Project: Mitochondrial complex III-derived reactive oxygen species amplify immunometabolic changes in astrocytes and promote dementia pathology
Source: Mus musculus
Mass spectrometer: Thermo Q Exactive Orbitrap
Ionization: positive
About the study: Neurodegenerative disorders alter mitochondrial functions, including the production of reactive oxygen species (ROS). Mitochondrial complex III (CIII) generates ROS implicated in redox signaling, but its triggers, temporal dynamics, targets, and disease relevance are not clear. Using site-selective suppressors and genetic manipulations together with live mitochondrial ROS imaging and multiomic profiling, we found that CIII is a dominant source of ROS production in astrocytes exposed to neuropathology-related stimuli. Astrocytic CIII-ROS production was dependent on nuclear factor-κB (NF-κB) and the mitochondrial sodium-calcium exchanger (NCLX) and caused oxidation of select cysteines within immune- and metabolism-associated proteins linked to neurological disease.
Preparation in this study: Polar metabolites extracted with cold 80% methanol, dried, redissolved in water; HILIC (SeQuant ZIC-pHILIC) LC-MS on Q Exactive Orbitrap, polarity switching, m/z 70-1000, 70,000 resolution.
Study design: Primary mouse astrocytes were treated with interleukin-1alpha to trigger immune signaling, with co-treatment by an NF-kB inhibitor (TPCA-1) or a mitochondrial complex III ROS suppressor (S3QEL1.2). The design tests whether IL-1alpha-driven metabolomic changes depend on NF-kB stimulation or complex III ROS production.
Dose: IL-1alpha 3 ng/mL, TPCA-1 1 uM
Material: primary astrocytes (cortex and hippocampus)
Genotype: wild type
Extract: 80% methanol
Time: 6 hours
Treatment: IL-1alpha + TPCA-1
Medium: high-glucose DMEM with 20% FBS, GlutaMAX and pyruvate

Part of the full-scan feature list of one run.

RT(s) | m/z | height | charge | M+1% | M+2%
727 | 325.101 | 1.7e5 | - | - | -
727 | 250.092 | 1.1e5 | - | - | -
727 | 483.045 | 1.1e5 | - | - | -
727 | 845.149 | 1.0e5 | - | - | -
727 | 261.200 | 1.0e5 | - | - | -
727 | 491.032 | 9.9e4 | - | - | -
727 | 315.079 | 9.2e4 | - | - | -
727 | 105.074 | 8.7e4 | - | - | -
727 | 850.108 | 8.2e4 | - | - | -
727 | 343.112 | 6.6e4 | - | - | -
727 | 867.130 | 6.1e4 | - | - | -
727 | 510.026 | 5.4e4 | - | - | -
727 | 427.037 | 4.9e4 | - | - | -
727 | 255.097 | 4.3e4 | - | - | -
727 | 733.555 | 4.0e4 | - | - | -
727 | 827.191 | 3.5e4 | - | - | -
727 | 123.979 | 3.5e4 | - | - | -
727 | 256.006 | 3.2e4 | - | - | -
728 | 195.016 | 1.2e5 | - | - | -
728 | 237.996 | 1.1e5 | - | - | -
728 | 275.038 | 9.2e4 | - | - | -
728 | 535.095 | 5.7e4 | - | - | -
728 | 270.096 | 5.1e4 | - | - | -
728 | 164.143 | 3.8e4 | - | - | -
728 | 126.091 | 3.7e4 | - | - | -
728 | 783.570 | 3.1e4 | - | - | -
729 | 316.065 | 1.1e5 | - | - | -
729 | 325.043 | 4.5e4 | - | - | -
729 | 285.120 | 3.7e4 | - | - | -
729 | 226.073 | 3.2e4 | - | - | -
729 | 264.047 | 3.2e4 | - | - | -
730 | 826.189 | 1.0e5 | - | - | -
730 | 304.161 | 5.6e4 | - | - | -
730 | 262.139 | 4.9e4 | - | - | -
730 | 416.117 | 4.4e4 | - | - | -
730 | 126.128 | 3.8e4 | - | - | -
730 | 316.015 | 3.8e4 | - | - | -
732 | 819.123 | 4.3e5 | 1 | 22 | -
732 | 295.149 | 3.0e5 | - | - | -
732 | 324.128 | 2.5e5 | 1 | 15 | -
